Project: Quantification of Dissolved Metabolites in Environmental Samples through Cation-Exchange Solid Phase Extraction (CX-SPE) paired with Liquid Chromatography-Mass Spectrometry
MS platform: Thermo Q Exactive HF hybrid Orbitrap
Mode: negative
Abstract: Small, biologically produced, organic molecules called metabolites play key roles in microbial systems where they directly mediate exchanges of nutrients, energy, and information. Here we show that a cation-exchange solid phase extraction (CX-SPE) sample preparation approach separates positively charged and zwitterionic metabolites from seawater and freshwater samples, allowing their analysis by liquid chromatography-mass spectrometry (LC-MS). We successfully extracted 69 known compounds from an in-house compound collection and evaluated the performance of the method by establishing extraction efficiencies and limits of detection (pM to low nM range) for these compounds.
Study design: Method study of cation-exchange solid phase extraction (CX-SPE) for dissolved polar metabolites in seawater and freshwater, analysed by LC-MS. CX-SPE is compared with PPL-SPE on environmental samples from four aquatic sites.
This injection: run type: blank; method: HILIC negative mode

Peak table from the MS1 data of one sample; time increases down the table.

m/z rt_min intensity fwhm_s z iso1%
146.046 4.04 4.3e4 12 - -
326.115 4.05 4.9e4 13 - -
113.060 4.08 4.5e4 59 - -
84.008 4.10 9.5e4 106 - -
158.035 4.10 4.5e4 11 - -
147.056 4.10 4.5e4 11 - -
94.931 4.10 3.8e4 10 - -
225.077 4.10 3.7e4 37 - -
149.054 4.10 3.4e4 12 - -
61.116 4.11 1.5e5 13 - -
61.027 4.11 7.8e4 26 - -
210.078 4.15 9.6e4 6 - -
242.104 4.15 4.3e4 15 - -
159.030 4.15 4.0e4 38 - -
176.094 4.15 3.8e4 30 - -
125.071 4.15 3.5e4 13 - -
108.019 4.16 1.6e5 4 - -
69.008 4.16 1.6e5 4 - -
161.083 4.16 1.3e5 4 - -
76.987 4.16 1.1e5 8 - -
84.019 4.16 9.8e4 8 - -
113.035 4.16 8.2e4 13 - -
177.041 4.16 3.9e4 9 - -
154.061 4.16 3.5e4 8 - -
87.008 4.18 1.7e5 213 - -
89.013 4.22 1.3e5 8 - -
379.138 4.22 3.7e4 27 - -
250.145 4.22 3.6e4 19 - -
227.092 4.24 1.1e5 25 - -
158.016 4.24 3.5e4 9 - -
214.080 4.26 2.3e5 58 - -
61.001 4.26 1.9e5 8 - -
228.070 4.27 5.6e4 126 - -
101.035 4.27 5.3e4 47 - -
61.009 4.27 3.8e4 10 - -
421.170 4.27 3.6e4 38 - -
269.103 4.27 3.6e4 16 - -
136.862 4.29 4.7e4 8 - -
91.039 4.29 4.0e4 54 - -
95.984 4.29 3.8e4 9 - -
112.014 4.29 3.6e4 53 - -
180.077 4.29 3.4e4 19 - -
210.932 4.30 1.2e5 54 - -
69.008 4.32 2.1e5 4 - -
191.093 4.32 1.3e5 6 - -
228.089 4.32 1.2e5 5 - -
151.062 4.32 1.1e5 8 - -
201.089 4.32 7.7e4 8 - -
76.003 4.32 7.2e4 7 - -
218.104 4.32 6.5e4 10 - -
197.083 4.32 6.2e4 9 - -
165.041 4.32 6.0e4 15 - -
119.048 4.32 5.9e4 12 - -
241.085 4.32 5.5e4 30 - -
94.004 4.32 5.4e4 11 - -
172.051 4.32 5.4e4 12 - -
176.046 4.32 5.1e4 22 - -
154.061 4.32 4.8e4 23 - -
151.051 4.32 4.8e4 34 - -
251.105 4.32 4.7e4 17 - -
162.030 4.32 4.7e4 8 - -
164.057 4.32 4.6e4 10 - -
93.028 4.32 4.6e4 19 - -
68.024 4.32 4.5e4 8 - -
158.055 4.32 4.1e4 12 - -
255.100 4.32 4.0e4 8 - -
137.071 4.32 3.9e4 34 - -
207.088 4.32 3.7e4 9 - -
135.019 4.32 3.7e4 38 - -
97.003 4.32 3.6e4 7 - -
189.089 4.32 3.5e4 24 - -
141.066 4.32 3.5e4 9 - -
247.061 4.32 3.5e4 12 - -
88.039 4.32 3.4e4 30 - -
139.062 4.32 3.4e4 16 - -
213.186 4.32 3.3e4 12 - -
241.218 4.33 5.6e4 34 - -
109.941 4.33 4.4e4 86 - -
300.980 4.35 8.1e4 8 - -
99.044 4.37 3.8e4 13 - -
61.998 4.38 9.1e4 30 - -
212.017 4.38 6.7e4 76 - -
155.946 4.38 5.0e4 32 - -
215.082 4.38 3.6e4 19 - -
153.030 4.38 3.3e4 9 - -
141.000 4.43 1.2e5 19 - -
211.912 4.43 7.6e4 26 - -
212.236 4.43 6.3e4 17 - -
95.028 4.43 3.6e4 14 - -
111.008 4.43 3.4e4 10 - -
117.019 4.44 5.0e4 25 - -
94.931 4.44 4.2e4 14 - -
215.093 4.44 3.4e4 7 - -
61.116 4.46 1.5e5 6 - -
167.053 4.46 1.3e5 43 - -
61.004 4.46 4.8e4 26 - -
94.996 4.46 3.6e4 37 - -
208.043 4.46 3.4e4 39 - -
115.050 4.48 4.5e4 62 - -
125.071 4.48 4.3e4 20 - -
147.056 4.49 4.7e4 28 - -
235.954 4.52 2.3e5 13 - -
63.991 4.52 9.2e4 9 - -
257.240 4.52 4.9e4 16 - -
62.984 4.52 3.6e4 8 - -
255.100 4.54 4.5e4 12 - -
154.959 4.54 4.0e4 63 - -
93.017 4.54 3.4e4 9 - -
61.116 4.56 1.4e5 6 - -
122.054 4.56 3.3e4 8 - -
339.200 4.57 1.1e5 265 - -
313.931 4.57 8.5e4 11 - -
273.077 4.57 6.8e4 12 - -
183.004 4.57 4.1e4 27 - -
474.287 4.57 3.4e4 17 - -
269.249 4.59 3.7e4 8 - -
251.032 4.59 3.5e4 7 - -
61.027 4.62 6.9e4 12 - -
391.181 4.62 5.5e4 12 - -
148.070 4.62 5.5e4 33 - -
258.922 4.63 6.3e4 37 - -
61.010 4.63 4.5e4 12 - -
198.954 4.63 3.9e4 11 - -
201.069 4.65 5.0e4 17 - -
119.946 4.65 3.7e4 25 - -
390.176 4.66 1.3e5 17 - -
261.097 4.70 1.1e5 34 - -
149.076 4.70 6.1e4 20 - -
103.039 4.70 5.0e4 77 - -
61.998 4.71 6.4e4 8 - -
227.087 4.71 5.7e4 22 - -
88.039 4.71 3.6e4 14 - -
292.192 4.73 3.4e4 15 - -
136.100 4.74 3.8e4 17 - -
162.078 4.76 2.4e5 4 - -
134.071 4.76 2.2e5 6 - -
119.060 4.76 2.2e5 4 - -
225.089 4.76 2.0e5 5 - -
89.013 4.76 2.0e5 7 - -
108.019 4.76 1.9e5 10 - -
190.073 4.76 1.8e5 4 - -
133.040 4.76 1.7e5 6 - -
69.008 4.76 1.7e5 8 - -
184.062 4.76 1.6e5 13 - -
76.987 4.76 1.5e5 11 - -
156.056 4.76 1.4e5 4 - -
183.067 4.76 1.4e5 7 - -
174.067 4.76 1.2e5 4 - -
203.093 4.76 1.1e5 27 - -
169.052 4.76 1.1e5 4 - -
158.072 4.76 1.1e5 7 - -
115.029 4.76 1.1e5 4 - -
94.040 4.76 9.7e4 27 - -
117.045 4.76 9.6e4 4 - -
146.046 4.76 8.9e4 9 - -
230.105 4.76 8.6e4 10 - -
123.019 4.76 8.3e4 8 - -
211.074 4.76 8.0e4 34 - -
84.027 4.76 7.9e4 19 - -
61.027 4.76 7.8e4 7 - -
117.020 4.76 7.6e4 17 - -
241.085 4.76 7.4e4 6 - -
229.084 4.76 7.4e4 10 - -
242.105 4.76 6.7e4 12 - -
112.051 4.76 6.5e4 22 - -
177.041 4.76 6.5e4 7 - -
252.100 4.76 6.5e4 7 - -
134.054 4.76 6.2e4 10 - -
164.065 4.76 5.4e4 14 - -
162.030 4.76 5.3e4 12 - -
103.029 4.76 5.3e4 7 - -
215.093 4.76 4.6e4 23 - -
141.066 4.76 4.5e4 9 - -
96.044 4.76 4.5e4 15 - -
152.082 4.76 4.4e4 9 - -
215.068 4.76 4.4e4 9 - -
172.070 4.76 4.3e4 24 - -
240.089 4.76 4.2e4 11 - -
137.071 4.76 4.2e4 48 - -
119.043 4.76 4.2e4 14 - -
328.156 4.76 4.0e4 49 - -
217.084 4.76 3.9e4 17 - -
175.098 4.76 3.9e4 20 - -
166.014 4.76 3.9e4 23 - -
93.028 4.76 3.7e4 12 - -
172.121 4.81 6.4e4 54 - -
176.094 4.81 5.0e4 11 - -
66.017 4.81 4.1e4 16 - -
108.032 4.81 3.6e4 11 - -
164.057 4.81 3.4e4 19 - -
123.067 4.82 1.5e5 9 - -
233.155 4.82 5.4e4 85 - -
115.014 4.82 4.8e4 14 - -
83.043 4.82 4.7e4 8 - -
94.931 4.84 3.5e4 9 - -
139.031 4.85 1.7e5 22 - -
248.080 4.85 4.4e4 48 - -
342.136 4.85 3.7e4 12 - -
386.183 4.85 3.7e4 23 - -
328.925 4.85 3.7e4 7 - -
